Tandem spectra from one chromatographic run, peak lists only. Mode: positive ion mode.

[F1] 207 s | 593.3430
(80.0540, 61)
(87.0456, 119)
(89.0598, 688)
(119.0843, 116)
(124.0847, 81)
(133.0844, 459)
(144.0541, 60)
(144.0783, 140)
(166.0914, 61)
(177.1139, 298)
(199.1290, 89)
(219.0527, 75)
(231.1129, 63)
(233.0719, 77)
(254.1363, 219)
(273.1076, 96)
(276.1477, 61)
(283.1809, 119)
(285.1141, 75)
(295.6772, 124)
(301.1532, 82)
(337.1138, 86)
(343.1249, 63)
(343.1630, 1000)
(344.1702, 235)
(345.1775, 289)
(365.1378, 102)
(381.1826, 70)
(466.2432, 124)
(468.2477, 67)
(559.1859, 61)
(569.3138, 70)
(590.2593, 81)
(590.8502, 93)
(591.3188, 582)
(591.3724, 203)

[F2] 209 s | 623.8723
(89.0584, 260)
(90.0630, 130)
(117.0945, 119)
(133.0868, 278)
(164.1040, 119)
(166.0929, 242)
(177.1235, 181)
(179.1162, 116)
(210.1166, 137)
(265.1704, 166)
(285.1597, 404)
(298.1674, 199)
(307.1292, 155)
(319.9829, 173)
(337.1074, 296)
(343.1548, 173)
(344.1691, 155)
(345.1636, 209)
(376.2221, 116)
(391.2451, 155)
(404.4349, 116)
(458.7112, 137)
(465.2469, 116)
(468.2456, 321)
(469.2520, 271)
(476.1760, 119)
(593.3325, 899)
(594.3336, 256)
(605.7654, 123)
(613.3224, 191)
(615.3516, 347)
(615.8325, 159)
(615.8741, 144)
(621.3909, 191)
(622.0226, 419)
(623.8792, 1000)

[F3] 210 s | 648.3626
(122.0744, 25)
(133.0853, 54)
(137.0608, 25)
(161.0602, 26)
(179.0068, 25)
(185.7758, 33)
(210.1216, 27)
(226.0373, 27)
(232.1221, 34)
(233.0729, 30)
(282.0923, 27)
(303.1305, 28)
(306.0755, 38)
(320.0873, 45)
(321.1008, 27)
(333.1616, 38)
(337.0539, 58)
(337.1028, 1000)
(338.1068, 150)
(339.1176, 29)
(390.1989, 26)
(436.0693, 33)
(514.2339, 27)
(528.2332, 26)
(530.1652, 25)
(538.6450, 26)
(595.3439, 26)
(615.3013, 29)
(633.2960, 29)
(637.3762, 44)
(637.8543, 31)
(637.9005, 53)
(645.3754, 48)
(645.8804, 116)
(646.3910, 78)
(648.3649, 655)

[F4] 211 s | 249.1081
(98.9824, 27)
(105.0303, 30)
(111.0407, 45)
(125.0623, 45)
(137.0602, 34)
(146.0973, 40)
(151.0057, 29)
(160.0744, 30)
(161.0735, 74)
(164.1073, 44)
(165.0279, 51)
(180.9741, 34)
(181.0373, 81)
(191.1018, 52)
(197.0148, 32)
(215.0194, 66)
(233.1192, 34)
(249.1113, 1000)

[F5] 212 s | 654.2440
(88.8761, 15)
(89.0567, 38)
(133.0882, 31)
(164.0505, 16)
(208.1320, 14)
(221.1309, 15)
(274.0713, 16)
(275.0954, 22)
(278.0769, 23)
(279.0814, 23)
(280.0854, 18)
(280.8270, 14)
(291.0807, 19)
(292.0979, 73)
(292.1776, 24)
(293.1000, 34)
(306.0775, 25)
(307.0769, 18)
(318.0811, 16)
(320.0910, 113)
(321.0977, 220)
(322.0929, 30)
(330.7912, 16)
(336.1226, 1000)
(337.1043, 844)
(338.1045, 179)
(339.1143, 23)
(342.0258, 20)
(383.0807, 16)
(409.7216, 14)
(463.1619, 14)
(557.2156, 22)
(580.5443, 14)
(651.2449, 21)
(651.2864, 14)
(654.2473, 259)

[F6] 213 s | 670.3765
(87.0480, 97)
(97.0320, 79)
(115.0624, 79)
(124.0824, 123)
(133.0689, 103)
(133.0882, 174)
(151.0440, 115)
(163.0768, 128)
(165.0701, 100)
(177.1178, 156)
(191.0293, 85)
(193.1658, 90)
(199.1307, 77)
(221.1381, 113)
(227.1258, 82)
(278.1230, 110)
(286.2950, 82)
(287.1833, 92)
(292.0986, 113)
(299.6747, 100)
(311.0942, 87)
(336.1252, 549)
(351.0812, 77)
(357.2008, 113)
(430.3365, 79)
(478.1519, 100)
(529.1602, 82)
(578.6644, 79)
(580.9675, 82)
(639.1696, 77)
(644.7134, 90)
(650.2770, 77)
(667.3221, 128)
(667.3625, 95)
(667.8629, 87)
(670.3743, 1000)

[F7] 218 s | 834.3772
(81.0303, 73)
(83.0489, 84)
(116.0673, 57)
(126.0902, 82)
(131.0888, 56)
(133.1015, 61)
(143.0824, 57)
(167.0719, 90)
(179.0809, 84)
(180.1025, 1000)
(181.1046, 132)
(207.1393, 63)
(221.1369, 61)
(278.1588, 65)
(299.1283, 65)
(305.1844, 209)
(306.1958, 86)
(331.1217, 57)
(336.1303, 94)
(351.1824, 69)
(359.2180, 69)
(387.2370, 57)
(437.2586, 61)
(467.3033, 84)
(491.2746, 57)
(493.2432, 57)
(498.1589, 57)
(509.3259, 65)
(530.1336, 63)
(530.1953, 205)
(531.1936, 73)
(533.3600, 57)
(581.2954, 61)
(703.4369, 67)
(715.4319, 94)
(832.3799, 123)

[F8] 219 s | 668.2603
(136.0746, 39)
(221.1375, 31)
(233.0802, 38)
(278.0845, 63)
(279.1565, 31)
(292.0977, 145)
(304.0958, 103)
(305.1706, 33)
(306.0792, 71)
(320.0950, 132)
(321.1011, 162)
(322.1010, 37)
(328.1457, 32)
(331.0710, 30)
(335.7264, 34)
(336.0094, 36)
(336.0636, 39)
(336.1216, 1000)
(337.1248, 310)
(351.2172, 33)
(353.2243, 41)
(360.2457, 31)
(362.2467, 30)
(366.1562, 36)
(377.2099, 30)
(442.2099, 34)
(450.2206, 31)
(465.2910, 30)
(490.1985, 33)
(498.5048, 32)
(500.7966, 34)
(609.3278, 30)
(649.3189, 40)
(649.4568, 31)
(652.8972, 33)
(668.2627, 403)

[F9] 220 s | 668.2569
(131.0950, 20)
(138.0952, 18)
(151.0384, 20)
(167.1082, 19)
(237.1183, 21)
(257.2722, 18)
(292.0909, 40)
(304.0906, 19)
(318.0790, 35)
(320.0928, 55)
(321.1006, 174)
(322.1028, 23)
(323.1078, 19)
(333.1710, 19)
(335.1920, 26)
(336.1240, 1000)
(337.1233, 275)
(338.1268, 27)
(339.1171, 34)
(339.8844, 17)
(352.1723, 35)
(352.2058, 19)
(353.0781, 22)
(419.2081, 21)
(438.2487, 21)
(523.0446, 18)
(540.3279, 20)
(595.3485, 23)
(637.2250, 19)
(640.3315, 25)
(647.3468, 20)
(649.0159, 23)
(665.3303, 31)
(665.3704, 22)
(666.2416, 19)
(668.2616, 404)

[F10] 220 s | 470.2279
(86.1069, 53)
(135.0859, 55)
(151.0497, 53)
(162.0968, 40)
(178.9794, 40)
(180.1036, 58)
(192.1056, 43)
(204.8364, 40)
(207.1567, 43)
(227.1512, 61)
(236.1111, 42)
(239.1152, 43)
(244.9982, 48)
(249.3144, 49)
(250.1297, 49)
(255.1311, 43)
(263.1165, 42)
(267.1312, 50)
(276.0598, 43)
(285.1320, 81)
(293.2024, 46)
(300.1375, 66)
(336.1160, 50)
(345.1436, 1000)
(346.1474, 199)
(347.0338, 49)
(347.1535, 55)
(352.1689, 40)
(369.1926, 48)
(440.2341, 42)
(443.1705, 69)
(458.2825, 42)
(467.2198, 79)
(467.2587, 61)
(467.2914, 76)
(468.2658, 48)

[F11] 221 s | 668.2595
(149.1004, 25)
(160.9919, 13)
(195.1136, 13)
(213.1077, 13)
(227.9845, 13)
(239.1436, 15)
(272.7363, 14)
(275.0925, 19)
(279.0861, 22)
(292.0608, 24)
(292.0957, 86)
(305.1258, 15)
(306.0769, 23)
(307.0865, 17)
(320.0394, 15)
(320.0929, 102)
(321.0993, 201)
(322.1037, 34)
(323.6721, 17)
(336.1222, 1000)
(337.0829, 23)
(337.1241, 193)
(338.1290, 17)
(340.9398, 13)
(351.1488, 37)
(351.2134, 13)
(352.1414, 15)
(353.0810, 18)
(528.2985, 19)
(541.5779, 13)
(542.1569, 15)
(543.3460, 14)
(576.1049, 13)
(640.3027, 19)
(666.3231, 24)
(668.2590, 220)

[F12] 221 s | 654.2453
(167.0862, 14)
(180.1353, 15)
(213.7665, 19)
(233.0815, 27)
(243.1499, 24)
(245.2419, 14)
(250.0924, 14)
(255.0867, 14)
(271.1399, 15)
(278.0786, 23)
(282.1594, 15)
(292.0952, 83)
(293.1008, 47)
(304.0936, 22)
(306.0767, 73)
(319.1045, 15)
(320.0867, 87)
(321.1001, 96)
(322.0963, 19)
(323.1008, 23)
(336.0481, 38)
(336.1223, 808)
(336.1981, 17)
(337.0441, 16)
(337.1055, 1000)
(338.1118, 220)
(339.1099, 50)
(398.7466, 16)
(438.2046, 17)
(479.7969, 16)
(615.2365, 18)
(651.3120, 24)
(651.3655, 17)
(652.2711, 15)
(652.3547, 20)
(654.2435, 156)

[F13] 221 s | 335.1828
(120.0820, 34)
(127.0721, 33)
(133.0397, 24)
(149.0575, 54)
(177.0300, 24)
(178.9994, 28)
(187.1237, 33)
(233.0817, 24)
(234.0979, 37)
(235.0590, 27)
(262.0863, 52)
(265.1268, 29)
(275.0911, 66)
(276.1002, 43)
(277.0694, 26)
(278.0824, 129)
(278.1220, 37)
(279.0799, 29)
(292.0926, 262)
(293.0975, 68)
(295.0526, 26)
(304.0974, 90)
(305.1040, 40)
(306.0741, 159)
(307.0406, 24)
(307.0818, 46)
(316.1578, 24)
(318.0761, 80)
(320.0936, 205)
(321.0994, 240)
(322.1049, 60)
(333.0419, 28)
(333.1636, 39)
(335.1818, 1000)

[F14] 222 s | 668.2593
(82.0380, 26)
(97.0282, 22)
(116.0729, 22)
(125.0645, 22)
(151.0705, 24)
(164.1073, 24)
(184.0906, 22)
(201.0807, 33)
(209.1069, 22)
(253.0969, 34)
(253.1628, 22)
(262.0884, 26)
(275.0930, 30)
(279.0884, 22)
(292.1034, 36)
(293.0953, 22)
(294.0522, 23)
(304.0969, 25)
(305.0976, 26)
(306.0766, 103)
(320.0898, 140)
(321.1016, 121)
(336.1219, 1000)
(336.2914, 22)
(337.1269, 179)
(351.1408, 30)
(473.1774, 27)
(482.5703, 29)
(492.2075, 26)
(503.2967, 24)
(509.3056, 23)
(526.8040, 22)
(602.1954, 23)
(666.2357, 30)
(666.2996, 40)
(668.2661, 434)

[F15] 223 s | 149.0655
(91.0534, 142)
(105.0331, 1000)
(114.9621, 128)
(122.0175, 213)
(132.0974, 192)
(134.0929, 248)
(135.1046, 716)

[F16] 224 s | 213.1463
(79.0548, 60)
(83.0216, 52)
(94.0629, 65)
(105.0331, 30)
(106.0350, 41)
(107.0651, 54)
(116.0612, 50)
(116.9921, 99)
(117.9895, 39)
(135.1190, 69)
(138.1285, 41)
(139.0401, 43)
(149.0612, 45)
(150.0442, 60)
(150.0636, 373)
(151.0621, 30)
(154.1684, 47)
(161.0645, 56)
(166.1257, 110)
(176.1526, 35)
(177.0889, 48)
(194.1665, 67)
(196.1233, 34)
(203.9356, 48)
(213.1452, 1000)

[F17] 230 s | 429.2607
(123.1242, 122)
(126.0900, 105)
(135.0131, 81)
(163.0363, 112)
(171.0747, 101)
(173.1009, 74)
(189.0915, 84)
(190.0269, 122)
(202.0881, 81)
(211.0949, 95)
(219.1101, 81)
(229.1148, 84)
(233.0765, 149)
(241.0785, 84)
(255.2126, 81)
(265.1196, 108)
(273.2213, 223)
(302.1439, 81)
(324.8544, 108)
(334.1322, 132)
(337.2473, 108)
(353.0670, 88)
(358.2243, 88)
(363.1156, 230)
(364.7331, 78)
(410.2867, 122)
(411.2626, 88)
(413.2431, 88)
(414.3332, 1000)
(415.1981, 101)
(415.3357, 250)
(420.6877, 182)
(427.2129, 118)
(427.2769, 419)
(427.3118, 152)
(429.2567, 544)

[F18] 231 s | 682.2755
(143.0811, 26)
(159.0889, 38)
(163.0862, 27)
(189.1653, 24)
(204.0801, 25)
(238.0734, 33)
(238.1591, 29)
(248.2022, 33)
(278.0855, 55)
(288.1367, 33)
(292.0997, 126)
(293.1355, 29)
(304.0926, 33)
(306.0737, 65)
(307.0813, 58)
(319.9082, 34)
(320.0859, 199)
(321.1011, 262)
(335.1491, 29)
(336.1243, 1000)
(337.1096, 348)
(338.1054, 100)
(349.2362, 29)
(351.2215, 25)
(365.1376, 606)
(366.1038, 42)
(366.1393, 112)
(368.2453, 29)
(432.1069, 36)
(433.1674, 25)
(499.1802, 25)
(552.1041, 29)
(581.2989, 25)
(631.4056, 36)
(638.2550, 32)
(682.2742, 536)

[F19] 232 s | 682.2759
(125.0976, 64)
(163.0727, 46)
(179.1211, 52)
(192.1009, 71)
(215.1304, 47)
(229.0706, 49)
(261.1078, 67)
(267.1247, 59)
(292.0999, 160)
(304.0954, 56)
(306.0750, 138)
(320.0884, 138)
(321.0975, 126)
(322.0974, 66)
(333.0680, 47)
(336.0829, 51)
(336.1231, 1000)
(337.1116, 379)
(338.1105, 64)
(358.1476, 49)
(365.1320, 425)
(366.1414, 148)
(367.1480, 56)
(371.1842, 51)
(382.1960, 51)
(393.0734, 79)
(399.7276, 56)
(406.2224, 59)
(415.5096, 61)
(444.0962, 49)
(470.1730, 51)
(497.2586, 47)
(505.3195, 61)
(633.1555, 76)
(679.3465, 61)
(682.2756, 214)

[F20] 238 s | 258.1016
(77.0418, 16)
(105.0054, 21)
(105.0334, 190)
(106.0361, 41)
(112.0295, 19)
(117.0023, 26)
(117.0928, 73)
(118.0934, 45)
(127.0657, 22)
(130.9970, 17)
(131.9411, 18)
(133.0126, 24)
(145.0677, 21)
(160.9912, 100)
(163.0734, 247)
(164.0790, 179)
(165.0813, 27)
(173.0486, 20)
(177.0687, 26)
(179.0026, 193)
(191.0597, 67)
(197.0114, 372)
(197.0839, 222)
(198.0151, 75)
(198.0899, 19)
(205.7822, 17)
(206.0891, 149)
(207.0546, 37)
(209.0672, 112)
(215.0227, 632)
(216.0273, 48)
(233.0409, 58)
(239.1260, 37)
(240.1290, 82)
(255.0523, 44)
(258.1017, 1000)

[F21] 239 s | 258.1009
(88.9909, 20)
(89.0247, 22)
(105.0340, 205)
(106.0367, 51)
(116.9992, 65)
(117.0901, 150)
(118.0946, 46)
(123.0424, 20)
(125.0565, 48)
(137.0521, 20)
(145.0696, 90)
(147.1188, 20)
(154.0697, 46)
(160.9885, 111)
(163.0762, 375)
(164.0777, 206)
(165.0738, 46)
(179.0044, 165)
(180.0032, 23)
(189.0424, 27)
(191.0594, 25)
(197.0103, 371)
(197.0838, 216)
(198.0106, 33)
(198.0845, 23)
(199.0071, 23)
(206.0865, 234)
(209.0684, 83)
(212.1442, 22)
(215.0223, 563)
(216.0284, 80)
(217.0309, 42)
(233.0330, 37)
(239.1307, 30)
(240.1310, 80)
(258.1017, 1000)

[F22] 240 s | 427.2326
(83.0477, 77)
(109.0973, 72)
(117.0905, 84)
(128.1208, 77)
(145.0624, 79)
(149.0957, 67)
(151.0485, 67)
(151.1012, 69)
(166.1233, 69)
(189.1094, 84)
(199.0267, 77)
(209.1298, 111)
(211.0926, 69)
(215.0248, 62)
(225.1651, 72)
(236.1516, 62)
(243.1269, 69)
(251.1635, 62)
(277.1796, 62)
(283.1258, 67)
(289.0574, 89)
(291.1992, 77)
(292.0603, 77)
(303.2414, 64)
(313.2301, 72)
(349.1718, 67)
(362.6918, 82)
(365.1227, 77)
(374.2753, 114)
(377.0533, 79)
(389.2907, 67)
(391.2708, 69)
(395.2741, 82)
(425.2503, 166)
(425.3165, 82)
(427.2327, 1000)

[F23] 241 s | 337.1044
(107.0864, 7)
(143.1369, 9)
(151.1104, 9)
(166.9115, 11)
(181.1215, 9)
(183.1065, 8)
(187.1091, 7)
(191.0809, 9)
(212.9753, 8)
(222.0802, 8)
(237.0696, 9)
(243.1475, 9)
(253.0157, 9)
(257.9740, 9)
(267.0189, 8)
(267.1620, 9)
(275.2422, 9)
(276.7149, 10)
(278.0804, 17)
(279.0817, 8)
(292.1009, 30)
(293.0232, 10)
(305.1075, 9)
(306.0778, 23)
(307.0823, 10)
(308.1957, 11)
(313.7190, 9)
(320.0907, 30)
(321.0641, 9)
(321.1016, 37)
(323.1164, 11)
(324.1436, 12)
(333.1747, 8)
(335.1823, 21)
(335.2228, 12)
(337.1035, 1000)

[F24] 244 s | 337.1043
(100.0747, 8)
(109.0669, 15)
(121.0412, 7)
(127.0183, 8)
(137.0991, 10)
(148.0985, 6)
(170.9928, 6)
(183.0948, 11)
(187.1438, 6)
(189.1063, 6)
(216.0808, 6)
(223.1270, 8)
(226.8124, 9)
(230.0809, 10)
(244.1975, 7)
(263.0906, 7)
(275.0936, 25)
(278.0836, 7)
(279.0886, 7)
(285.0725, 7)
(290.0899, 8)
(292.1005, 11)
(293.0921, 9)
(295.0506, 10)
(299.2175, 6)
(299.2426, 10)
(304.0988, 17)
(306.0828, 18)
(311.0667, 10)
(319.9158, 8)
(320.0851, 19)
(321.0978, 28)
(322.1059, 14)
(323.1281, 9)
(335.2260, 21)
(337.1043, 1000)

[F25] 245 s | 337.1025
(106.0501, 9)
(111.0775, 9)
(116.0824, 8)
(119.0830, 6)
(125.0444, 7)
(138.0639, 8)
(140.0579, 7)
(163.0775, 8)
(167.0540, 6)
(187.1489, 7)
(189.0981, 7)
(197.0659, 7)
(221.0217, 8)
(230.0503, 6)
(235.0054, 8)
(240.0999, 9)
(242.0030, 9)
(247.1315, 8)
(259.1375, 10)
(291.1290, 7)
(291.9991, 7)
(292.0938, 33)
(299.0224, 7)
(299.2290, 7)
(304.0997, 20)
(306.0803, 11)
(307.0804, 8)
(313.0798, 7)
(318.2170, 8)
(320.0304, 8)
(320.0939, 26)
(321.0916, 21)
(321.2166, 12)
(335.1398, 9)
(335.2157, 35)
(337.1041, 1000)

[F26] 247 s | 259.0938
(137.0571, 5)
(259.0939, 1000)

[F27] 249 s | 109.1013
(79.0537, 137)
(109.0999, 1000)

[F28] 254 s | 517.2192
(83.0482, 37)
(94.0719, 37)
(131.0845, 49)
(139.0672, 60)
(142.9387, 1000)
(151.1132, 44)
(153.0904, 40)
(162.1138, 89)
(165.1152, 38)
(167.1042, 86)
(169.0484, 49)
(169.1122, 38)
(181.1281, 50)
(205.1199, 50)
(217.0826, 72)
(219.1033, 38)
(219.1399, 46)
(221.1322, 64)
(230.0721, 40)
(259.1357, 41)
(267.2051, 37)
(275.1274, 61)
(284.0559, 44)
(304.9728, 44)
(357.2832, 38)
(395.2760, 50)
(397.2509, 53)
(398.2800, 38)
(456.2845, 49)
(457.1999, 40)
(474.3113, 44)
(474.7116, 38)
(514.2184, 47)
(515.3130, 61)
(515.3644, 40)
(517.2198, 861)

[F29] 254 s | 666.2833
(115.9048, 17)
(129.0703, 20)
(167.0692, 22)
(177.0931, 17)
(187.0957, 16)
(279.0856, 21)
(287.7818, 15)
(289.1531, 17)
(292.0950, 86)
(292.2220, 15)
(293.1027, 20)
(304.0956, 25)
(306.0760, 103)
(319.0411, 17)
(320.0914, 130)
(321.0981, 129)
(322.1041, 37)
(329.1139, 16)
(333.9514, 14)
(336.0596, 26)
(336.1222, 1000)
(337.0721, 16)
(337.1264, 304)
(338.1255, 56)
(365.1436, 17)
(389.2808, 14)
(458.2907, 14)
(458.5153, 15)
(511.2193, 16)
(552.2985, 15)
(571.8145, 14)
(622.2155, 16)
(628.7980, 16)
(638.2377, 15)
(661.2946, 15)
(666.2857, 94)

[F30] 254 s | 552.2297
(184.1025, 56)
(231.0734, 56)
(282.1421, 57)
(285.1223, 52)
(339.0992, 54)
(345.1718, 85)
(385.1104, 86)
(395.2227, 458)
(396.2329, 113)
(401.2462, 62)
(413.2378, 639)
(413.3482, 71)
(414.2369, 247)
(415.1120, 91)
(429.2289, 73)
(430.2390, 52)
(431.2483, 309)
(437.3428, 86)
(449.2607, 228)
(450.2384, 57)
(455.3629, 125)
(493.1904, 315)
(511.2027, 364)
(512.2292, 79)
(527.1958, 111)
(529.1411, 59)
(529.2177, 1000)
(530.2215, 177)
(531.2175, 120)
(535.2731, 69)
(545.2108, 79)
(547.2288, 304)
(549.3401, 63)
(549.3852, 60)
(550.3406, 73)
(550.3835, 66)

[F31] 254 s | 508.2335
(95.0852, 23)
(157.1280, 16)
(162.9928, 20)
(165.0968, 30)
(226.0973, 22)
(261.1118, 16)
(275.1998, 17)
(292.0950, 78)
(304.0963, 22)
(306.0781, 49)
(307.0814, 75)
(320.0875, 45)
(321.0986, 87)
(322.0661, 25)
(322.1059, 143)
(323.1129, 45)
(336.1252, 388)
(337.1303, 501)
(337.1726, 24)
(338.1344, 145)
(339.1414, 26)
(357.2791, 20)
(371.2607, 17)
(395.2365, 24)
(405.2046, 22)
(405.3239, 18)
(413.2986, 23)
(457.2229, 16)
(470.3222, 20)
(471.2559, 17)
(477.2791, 17)
(505.2446, 20)
(505.3354, 744)
(506.2163, 62)
(506.3405, 357)
(508.2313, 1000)

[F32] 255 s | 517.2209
(123.1089, 33)
(137.0932, 35)
(142.9391, 494)
(149.1142, 40)
(157.0828, 30)
(162.0600, 42)
(164.0782, 31)
(179.0614, 36)
(185.1265, 29)
(192.1195, 36)
(207.0330, 33)
(218.1439, 35)
(233.0734, 31)
(243.1318, 31)
(243.1551, 40)
(254.1159, 37)
(261.1080, 80)
(273.1628, 30)
(283.1677, 38)
(308.1208, 37)
(327.1951, 32)
(353.1382, 30)
(371.2582, 31)
(379.1665, 38)
(397.2755, 40)
(409.1181, 33)
(418.1517, 40)
(436.3358, 45)
(459.2312, 40)
(478.1482, 33)
(497.2225, 36)
(514.1961, 32)
(514.3294, 49)
(515.2227, 37)
(515.2659, 57)
(517.2191, 1000)

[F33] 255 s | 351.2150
(96.0519, 37)
(100.0854, 27)
(115.1263, 46)
(131.0843, 34)
(135.1153, 37)
(149.0642, 75)
(159.0327, 63)
(163.0710, 34)
(171.0547, 38)
(201.1245, 40)
(208.0702, 53)
(209.1395, 29)
(221.0503, 28)
(221.1214, 24)
(232.1236, 56)
(237.0689, 34)
(247.0910, 35)
(260.2083, 24)
(261.1252, 35)
(268.1309, 32)
(274.1102, 44)
(278.1089, 35)
(289.2139, 47)
(291.1963, 35)
(298.1807, 44)
(308.2355, 37)
(312.9955, 31)
(313.0920, 27)
(335.2596, 25)
(339.1269, 55)
(341.6980, 41)
(347.3669, 31)
(348.9936, 35)
(349.0598, 40)
(349.1696, 32)
(351.2135, 1000)

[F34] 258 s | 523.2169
(89.0555, 105)
(99.0418, 133)
(102.0572, 96)
(135.0821, 96)
(154.0207, 87)
(155.1023, 93)
(159.1259, 142)
(161.0997, 108)
(166.0578, 84)
(167.1021, 105)
(173.1308, 84)
(175.1276, 90)
(180.0798, 102)
(201.1227, 84)
(248.1884, 111)
(271.2119, 124)
(284.8692, 87)
(321.1940, 87)
(329.2567, 93)
(343.1419, 87)
(395.9909, 108)
(403.1748, 149)
(410.2811, 87)
(427.2334, 115)
(445.2151, 124)
(456.1666, 118)
(458.3043, 105)
(463.1946, 378)
(481.1876, 93)
(507.3348, 96)
(520.3297, 207)
(520.3743, 84)
(521.1831, 87)
(521.2408, 93)
(521.3265, 468)
(523.2196, 1000)

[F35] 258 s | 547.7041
(89.0524, 49)
(150.0750, 40)
(157.1110, 46)
(161.1262, 45)
(163.0432, 59)
(181.0490, 47)
(189.0848, 43)
(213.1629, 40)
(233.0757, 146)
(233.1039, 60)
(270.7736, 49)
(297.1300, 45)
(309.1969, 47)
(321.0996, 95)
(327.1794, 45)
(336.1212, 298)
(337.0489, 50)
(337.1054, 1000)
(337.2485, 59)
(338.1106, 178)
(339.1013, 47)
(346.1588, 52)
(347.0624, 49)
(387.2101, 43)
(408.1935, 49)
(454.2799, 46)
(455.1568, 47)
(456.3632, 49)
(461.9976, 56)
(511.2080, 64)
(516.0674, 46)
(516.1083, 53)
(540.3095, 42)
(545.2928, 49)
(545.3334, 46)
(545.4590, 52)

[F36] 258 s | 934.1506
(81.0344, 177)
(116.0709, 144)
(125.0592, 137)
(149.1019, 96)
(151.1107, 81)
(181.1066, 94)
(209.0581, 76)
(209.1583, 81)
(217.1227, 71)
(228.9014, 76)
(233.0768, 84)
(237.1397, 81)
(301.0683, 78)
(336.1247, 1000)
(337.1253, 208)
(341.0694, 76)
(359.2693, 86)
(370.2163, 96)
(370.7008, 86)
(375.1836, 76)
(391.2792, 86)
(437.1336, 106)
(443.0122, 81)
(444.5427, 104)
(528.2341, 81)
(577.3201, 104)
(612.3428, 86)
(638.6810, 86)
(652.0398, 81)
(663.6500, 99)
(701.4206, 81)
(782.4017, 91)
(800.9376, 76)
(844.4384, 91)
(893.4025, 84)
(922.5316, 137)

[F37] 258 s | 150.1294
(105.0321, 131)
(106.0376, 22)
(120.9902, 15)
(123.1181, 13)
(135.1055, 81)
(150.1286, 1000)

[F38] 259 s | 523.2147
(117.0675, 191)
(131.0771, 80)
(137.0525, 83)
(140.0719, 114)
(143.0855, 165)
(144.0900, 108)
(157.0999, 85)
(167.0663, 168)
(173.1309, 83)
(183.1199, 83)
(195.0176, 105)
(201.1665, 97)
(207.1033, 80)
(241.0756, 105)
(243.0222, 85)
(279.1577, 88)
(283.1312, 100)
(343.1457, 214)
(350.1612, 94)
(365.1449, 83)
(393.1113, 131)
(403.1856, 105)
(404.1745, 140)
(444.6928, 88)
(457.0269, 105)
(463.1981, 239)
(464.2099, 148)
(486.3592, 125)
(498.5309, 97)
(502.3254, 85)
(520.3207, 211)
(521.1990, 117)
(521.2706, 117)
(521.3208, 160)
(521.3691, 151)
(523.2188, 1000)

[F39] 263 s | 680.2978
(88.0732, 35)
(114.0552, 44)
(162.0800, 36)
(186.2046, 44)
(196.1676, 40)
(255.0085, 47)
(295.0842, 43)
(320.0877, 121)
(321.0945, 178)
(327.1682, 39)
(336.1249, 717)
(337.1036, 433)
(338.1064, 68)
(359.1726, 39)
(365.0917, 54)
(365.1367, 1000)
(366.1388, 161)
(367.1113, 39)
(367.9600, 36)
(371.0713, 47)
(376.1621, 36)
(408.9808, 51)
(422.2362, 38)
(445.2992, 38)
(470.2848, 36)
(509.1873, 64)
(510.1171, 43)
(553.7675, 42)
(575.2516, 38)
(577.7651, 36)
(594.2746, 38)
(619.0629, 38)
(627.2585, 49)
(646.3727, 36)
(661.2958, 72)
(678.3870, 51)

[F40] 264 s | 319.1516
(76.9966, 71)
(84.0811, 90)
(149.0551, 56)
(150.0629, 99)
(167.1073, 90)
(184.0714, 62)
(197.1142, 48)
(203.0464, 73)
(203.1094, 68)
(214.0872, 48)
(240.1528, 107)
(249.0934, 65)
(251.0638, 54)
(256.2590, 62)
(259.0963, 71)
(274.8993, 59)
(275.0588, 48)
(275.1990, 45)
(279.1127, 93)
(285.0424, 73)
(300.1650, 62)
(300.1892, 73)
(301.1343, 82)
(303.1446, 79)
(319.1487, 1000)

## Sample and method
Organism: Homo sapiens
Instrument: maXis
Material: feces
Title: Danone fermentation study
Keywords: fecal, fermentation, fermented foods
